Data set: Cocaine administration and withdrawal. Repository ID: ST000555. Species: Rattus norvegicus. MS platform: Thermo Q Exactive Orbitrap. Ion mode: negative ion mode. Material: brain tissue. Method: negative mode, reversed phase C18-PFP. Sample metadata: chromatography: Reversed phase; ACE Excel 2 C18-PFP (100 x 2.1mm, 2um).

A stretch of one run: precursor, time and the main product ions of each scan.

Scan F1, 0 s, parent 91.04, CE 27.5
strong (>30%): 90.99
medium (5-30%): 59.04 71.01
weak (<5%): 89.01

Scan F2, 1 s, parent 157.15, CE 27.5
strong (>30%): 157.03
medium (5-30%): 112.98 139.04
weak (<5%): 111.06 128.00 129.07

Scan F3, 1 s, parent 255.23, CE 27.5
strong (>30%): 236.97 237.93 255.21
medium (5-30%): 97.03 170.87 193.12 209.28 210.45 211.11 236.36 245.96 246.75
weak (<5%): 112.82

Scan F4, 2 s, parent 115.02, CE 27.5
strong (>30%): 114.93
weak (<5%): 70.03 70.94 96.95

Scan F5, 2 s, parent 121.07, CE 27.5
strong (>30%): 120.95
weak (<5%): 76.99

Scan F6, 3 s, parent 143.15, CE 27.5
strong (>30%): 143.07
medium (5-30%): 98.98
weak (<5%): 81.09 96.88 111.01 124.95 126.15

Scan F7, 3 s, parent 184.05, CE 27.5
strong (>30%): 139.01 165.06
medium (5-30%): 72.74 88.88 109.13 133.05 137.36 140.10 141.03 166.28
weak (<5%): 68.84

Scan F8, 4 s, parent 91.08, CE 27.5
strong (>30%): 90.93
medium (5-30%): 70.91
weak (<5%): 58.95 89.04

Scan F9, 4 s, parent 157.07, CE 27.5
strong (>30%): 157.07
medium (5-30%): 112.94 139.13
weak (<5%): 95.02 97.09 127.88 141.96

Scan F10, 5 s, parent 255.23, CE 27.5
strong (>30%): 236.99 255.18
medium (5-30%): 192.12 211.13 229.20 232.93 236.24 237.98 246.81 253.65
weak (<5%): 239.13 245.55

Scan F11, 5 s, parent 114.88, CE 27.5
strong (>30%): 114.92
weak (<5%): 71.00 96.95

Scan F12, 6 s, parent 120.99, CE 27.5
strong (>30%): 120.96
weak (<5%): 77.08 92.87

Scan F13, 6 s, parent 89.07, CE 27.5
strong (>30%): 88.96
medium (5-30%): 88.04

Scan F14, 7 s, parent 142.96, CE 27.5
strong (>30%): 142.97
weak (<5%): 71.05 87.09 97.09 98.94 113.09 114.23 115.12 125.03

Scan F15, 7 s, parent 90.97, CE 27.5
strong (>30%): 90.91
medium (5-30%): 70.99
weak (<5%): 59.00 75.02 89.01

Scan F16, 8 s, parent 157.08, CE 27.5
strong (>30%): 157.05
medium (5-30%): 112.98 139.05
weak (<5%): 97.03 100.08 111.13 112.15 127.16 129.02

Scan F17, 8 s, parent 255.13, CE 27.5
strong (>30%): 236.91
medium (5-30%): 210.95 235.82 246.13 255.06
weak (<5%): 193.03

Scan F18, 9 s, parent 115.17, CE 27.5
strong (>30%): 114.95
weak (<5%): 71.05 71.98 87.04 97.07

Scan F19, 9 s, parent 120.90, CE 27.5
strong (>30%): 120.94
weak (<5%): 76.93

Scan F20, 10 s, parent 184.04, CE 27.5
strong (>30%): 139.06 165.14
medium (5-30%): 69.09 88.97 96.10 101.11 109.12 112.67 124.98 137.04 140.14 140.96 153.13 164.50 166.08
weak (<5%): 59.01 132.07

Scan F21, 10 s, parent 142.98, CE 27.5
strong (>30%): 143.03
medium (5-30%): 124.92
weak (<5%): 75.00 98.96 114.00

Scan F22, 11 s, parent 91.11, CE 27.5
strong (>30%): 90.96
medium (5-30%): 70.85
weak (<5%): 59.04 88.97

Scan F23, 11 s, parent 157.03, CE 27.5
strong (>30%): 157.11
medium (5-30%): 112.87 139.05
weak (<5%): 85.07 99.03 100.92 111.09 117.02 127.06 129.12 138.00

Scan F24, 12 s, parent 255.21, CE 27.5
strong (>30%): 236.80
medium (5-30%): 211.09 246.06 255.13
weak (<5%): 192.01 238.02

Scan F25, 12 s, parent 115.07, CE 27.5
strong (>30%): 114.93
weak (<5%): 70.84 87.08 97.04

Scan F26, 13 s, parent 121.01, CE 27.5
strong (>30%): 121.04
medium (5-30%): 76.95
weak (<5%): 92.94

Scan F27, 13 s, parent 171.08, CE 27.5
strong (>30%): 127.06 171.20
medium (5-30%): 153.00 154.07
weak (<5%): 57.01 58.95 95.04 99.12 106.13 109.10 113.52 124.06 125.98 128.23 130.03 143.13 155.03

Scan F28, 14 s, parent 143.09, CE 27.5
strong (>30%): 142.99
weak (<5%): 97.94 98.84 103.02 124.94

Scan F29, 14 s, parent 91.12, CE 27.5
strong (>30%): 90.98
medium (5-30%): 59.01 70.87
weak (<5%): 88.85

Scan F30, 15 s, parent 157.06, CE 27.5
strong (>30%): 156.95
medium (5-30%): 139.08
weak (<5%): 71.21 87.08 111.94 112.95 115.10 127.08 129.00

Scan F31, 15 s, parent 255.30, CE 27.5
strong (>30%): 236.94 255.37
medium (5-30%): 97.00 182.90 211.00 235.85 237.82 246.07
weak (<5%): 227.16 241.23 243.03

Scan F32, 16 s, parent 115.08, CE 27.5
strong (>30%): 114.95
weak (<5%): 59.09 70.96 96.95

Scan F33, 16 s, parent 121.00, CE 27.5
strong (>30%): 120.93
weak (<5%): 76.94

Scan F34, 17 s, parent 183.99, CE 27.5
strong (>30%): 88.93 139.08 165.00
medium (5-30%): 93.14 97.90 101.10 107.20 108.99 125.04 137.01 139.98 141.14 147.07 151.03 156.09 166.15
weak (<5%): 68.96

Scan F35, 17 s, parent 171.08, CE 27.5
strong (>30%): 171.18
medium (5-30%): 126.19 127.10 152.99
weak (<5%): 73.22 97.11 98.01 108.95 125.00 128.18 139.19 142.95 154.25

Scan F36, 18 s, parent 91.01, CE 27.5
strong (>30%): 90.92
medium (5-30%): 58.99
weak (<5%): 70.98 88.91

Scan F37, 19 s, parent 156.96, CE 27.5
strong (>30%): 157.08
medium (5-30%): 112.99 138.99
weak (<5%): 59.00 82.88 95.08 111.09 126.91 137.90

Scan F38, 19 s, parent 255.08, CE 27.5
strong (>30%): 236.78
medium (5-30%): 210.71 222.87 228.03 245.83 254.87
weak (<5%): 211.32 227.05 237.78 246.48

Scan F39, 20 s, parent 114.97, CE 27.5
strong (>30%): 115.07
weak (<5%): 70.88 96.84

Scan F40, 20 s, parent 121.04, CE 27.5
strong (>30%): 120.92
weak (<5%): 76.90 93.20
